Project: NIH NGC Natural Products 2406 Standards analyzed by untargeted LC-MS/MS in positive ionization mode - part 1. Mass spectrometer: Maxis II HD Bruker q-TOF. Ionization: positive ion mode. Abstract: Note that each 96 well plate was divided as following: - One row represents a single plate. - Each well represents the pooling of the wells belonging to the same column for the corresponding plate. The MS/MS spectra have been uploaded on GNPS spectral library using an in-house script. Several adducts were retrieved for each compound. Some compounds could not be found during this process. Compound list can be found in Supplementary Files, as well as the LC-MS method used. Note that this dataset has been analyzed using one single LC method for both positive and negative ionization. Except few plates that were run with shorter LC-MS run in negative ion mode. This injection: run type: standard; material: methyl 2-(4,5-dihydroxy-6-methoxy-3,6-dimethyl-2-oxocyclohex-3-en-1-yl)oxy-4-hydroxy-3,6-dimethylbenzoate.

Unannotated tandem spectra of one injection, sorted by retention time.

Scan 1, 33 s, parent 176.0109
77.987/14
86.004/32
86.992/34
95.009/100
95.999/12
103.970/17
104.015/86
116.007/25
125.004/21
152.980/10

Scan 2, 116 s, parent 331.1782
91.055/9
120.079/10
121.085/31
122.096/22
134.094/45
135.101/27
136.112/16
137.088/9
148.110/13
150.091/10
152.107/100
153.114/18
156.083/12
168.081/9
206.092/9
313.169/10
322.166/14
322.669/18

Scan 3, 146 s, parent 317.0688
139.056/16
140.060/26
152.061/16
168.055/36
169.063/12
171.084/10
183.079/23
196.053/13
199.076/14
211.038/11
211.075/16
212.045/11
213.055/49
227.068/15
241.047/40
257.045/100
258.051/67
273.075/38

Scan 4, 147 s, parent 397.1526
113.058/3
125.061/3
127.039/10
141.054/6
155.071/6
165.054/100
166.057/9
175.075/3
183.064/17
197.081/14
203.068/3
231.063/4
245.081/7
247.099/4
249.074/3
273.074/4
291.083/4
333.101/9

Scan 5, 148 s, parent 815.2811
218.056/27
219.062/5
387.102/2
419.078/3
419.131/100
420.133/12

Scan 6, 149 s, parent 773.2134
225.091/6
227.070/13
228.075/4
239.068/5
253.085/16
270.088/7
271.097/16
283.097/6
299.090/12
323.092/8
325.103/5
327.086/100
328.090/15
341.099/5
369.097/29
370.101/4
387.108/53
388.111/10

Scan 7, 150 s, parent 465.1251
79.021/17
211.076/6
222.066/9
225.092/8
227.068/20
238.058/6
239.067/7
253.085/21
270.084/7
271.095/14
299.091/10
312.067/6
323.088/7
327.085/100
328.090/17
341.099/9
369.096/14
387.107/31

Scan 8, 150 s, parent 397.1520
79.056/5
105.042/5
107.049/21
125.061/14
135.042/21
139.075/8
153.053/36
162.072/6
165.054/100
166.058/6
197.087/8
205.086/7
245.114/6
271.100/7
273.115/14
301.112/11
347.111/7
349.124/14

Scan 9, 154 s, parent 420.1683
80.051/6
104.048/16
121.052/10
135.062/7
149.049/21
167.057/14
192.064/100
206.064/9
210.076/66
211.077/10
217.047/7
223.061/8
242.101/17
284.095/7
326.064/13
356.113/31
388.144/32
420.165/23

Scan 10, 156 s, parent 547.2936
81.069/7
93.070/7
105.069/9
131.084/6
133.105/6
135.120/6
145.103/14
147.080/8
147.114/7
159.115/10
185.136/7
211.157/6
213.162/8
227.178/8
254.204/6
367.228/11
383.225/6
547.290/100

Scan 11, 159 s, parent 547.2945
85.028/8
129.054/4
131.085/4
143.082/3
145.099/3
157.099/2
159.084/2
159.118/2
183.117/2
185.129/2
269.193/2
337.214/4
347.199/6
365.211/16
383.222/4
401.230/4
529.275/3
547.288/100

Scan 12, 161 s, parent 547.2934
85.028/16
129.058/3
131.086/5
145.098/3
159.118/4
231.136/3
235.150/3
269.190/3
281.149/5
337.218/6
347.197/7
348.213/3
365.209/13
366.214/4
383.225/3
401.228/4
529.280/4
547.287/100

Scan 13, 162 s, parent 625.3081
85.028/10
147.081/3
149.091/3
159.116/6
181.942/4
209.125/4
220.123/4
221.100/3
221.133/6
281.165/5
365.209/21
529.267/4
546.266/4
547.289/100
548.229/3
548.297/21
549.266/3
551.633/3

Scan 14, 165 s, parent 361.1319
105.044/8
107.048/100
123.044/7
148.051/7
149.051/5
163.042/5
178.057/6
185.081/6
192.036/6
207.028/6
209.080/13
211.058/11
223.058/6
237.076/11
250.063/5
253.064/8
287.064/5
343.115/15

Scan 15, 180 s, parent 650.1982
411.097/2
424.112/3
440.123/100
441.123/10
650.192/2

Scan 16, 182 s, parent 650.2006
155.062/6
205.068/5
285.128/4
327.039/10
350.202/5
356.112/4
382.090/10
403.082/10
411.093/10
419.074/4
424.078/4
440.051/4
440.122/100
441.130/4
471.240/6
473.186/6
474.190/5
644.114/5

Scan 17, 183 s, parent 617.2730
86.095/8
88.040/5
170.119/8
192.065/18
205.094/4
210.076/18
222.111/6
223.058/15
232.060/11
248.090/6
250.071/5
356.112/10
421.199/27
439.208/38
440.207/7
585.243/11
586.242/6
617.270/100

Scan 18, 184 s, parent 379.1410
203.069/10
228.075/15
229.082/14
241.082/12
256.070/21
259.101/13
269.077/11
270.088/15
271.058/20
271.093/59
272.096/12
273.112/19
286.079/13
301.075/10
301.108/100
302.109/23
347.115/47
348.117/8

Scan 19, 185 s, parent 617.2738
86.095/7
136.082/11
150.092/10
179.089/9
192.060/14
193.071/6
205.110/6
210.072/13
222.075/7
223.057/10
232.062/8
250.068/6
370.127/7
421.198/19
422.205/7
439.211/31
585.233/8
617.268/100

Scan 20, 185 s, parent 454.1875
268.056/9
284.089/12
292.094/8
294.134/8
296.061/9
308.057/20
309.112/9
310.111/9
326.068/11
330.106/8
336.093/14
340.152/41
354.128/9
366.134/100
367.143/30
436.190/8
438.186/12
454.189/38

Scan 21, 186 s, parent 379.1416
163.070/8
189.053/9
219.064/10
228.076/15
229.079/12
238.080/8
241.040/8
259.091/14
262.080/16
263.086/9
270.090/11
271.057/24
271.098/69
301.066/8
301.108/100
302.121/12
305.106/9
347.108/10

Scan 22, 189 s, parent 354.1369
220.061/10
228.070/11
238.048/9
242.040/12
248.068/9
256.059/52
257.059/14
260.075/9
268.055/9
270.053/9
278.083/9
282.073/15
284.057/91
285.063/20
298.068/17
299.080/15
324.086/11
354.135/100

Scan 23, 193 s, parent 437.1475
135.045/5
150.028/8
152.047/10
155.034/2
163.041/3
164.047/3
165.054/4
180.041/10
193.049/4
195.066/9
223.060/100
224.062/15
366.131/3

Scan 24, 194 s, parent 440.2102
174.055/5
242.045/5
245.030/7
256.059/9
259.047/25
260.053/17
270.039/23
274.069/25
275.078/18
276.083/5
287.039/6
288.048/11
302.065/100
303.072/17
326.137/7
340.117/7
352.120/7
440.207/37

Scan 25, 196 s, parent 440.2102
175.065/18
202.048/15
242.048/12
243.053/10
244.058/12
256.053/11
259.041/35
260.051/18
261.061/10
270.037/28
271.043/12
274.070/43
275.077/32
288.044/7
302.065/100
303.074/23
326.131/7
352.114/9

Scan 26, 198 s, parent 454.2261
282.080/10
294.077/20
298.072/9
310.070/9
320.091/9
321.095/9
334.106/18
340.115/15
348.132/11
352.119/9
364.154/44
374.147/9
379.138/9
382.166/31
396.181/9
404.186/9
436.212/23
454.222/100

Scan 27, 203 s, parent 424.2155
227.058/14
228.064/14
268.060/29
280.065/29
282.074/11
284.092/13
294.075/27
298.069/43
322.105/20
338.140/18
352.153/75
353.161/11
365.155/11
370.130/61
376.159/22
406.200/35
407.212/11
424.212/100

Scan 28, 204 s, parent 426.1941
254.082/4
255.050/7
268.061/16
269.067/5
270.084/11
279.053/6
280.062/4
282.076/4
294.072/7
295.085/5
296.055/11
297.066/6
298.069/19
310.103/6
319.088/4
370.128/100
371.134/19
426.193/16

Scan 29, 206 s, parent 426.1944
227.054/4
228.061/3
241.073/5
255.053/6
268.053/5
270.073/7
271.077/3
279.055/3
280.059/3
294.069/5
296.055/5
298.071/17
299.074/4
311.105/3
312.095/4
370.128/100
371.133/19
426.189/6

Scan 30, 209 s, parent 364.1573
264.065/4
265.073/5
278.080/3
280.059/22
291.048/6
292.059/14
294.074/6
304.059/4
304.096/4
306.076/12
316.096/6
318.079/4
318.112/8
319.082/6
319.113/3
334.106/63
335.109/10
364.154/100
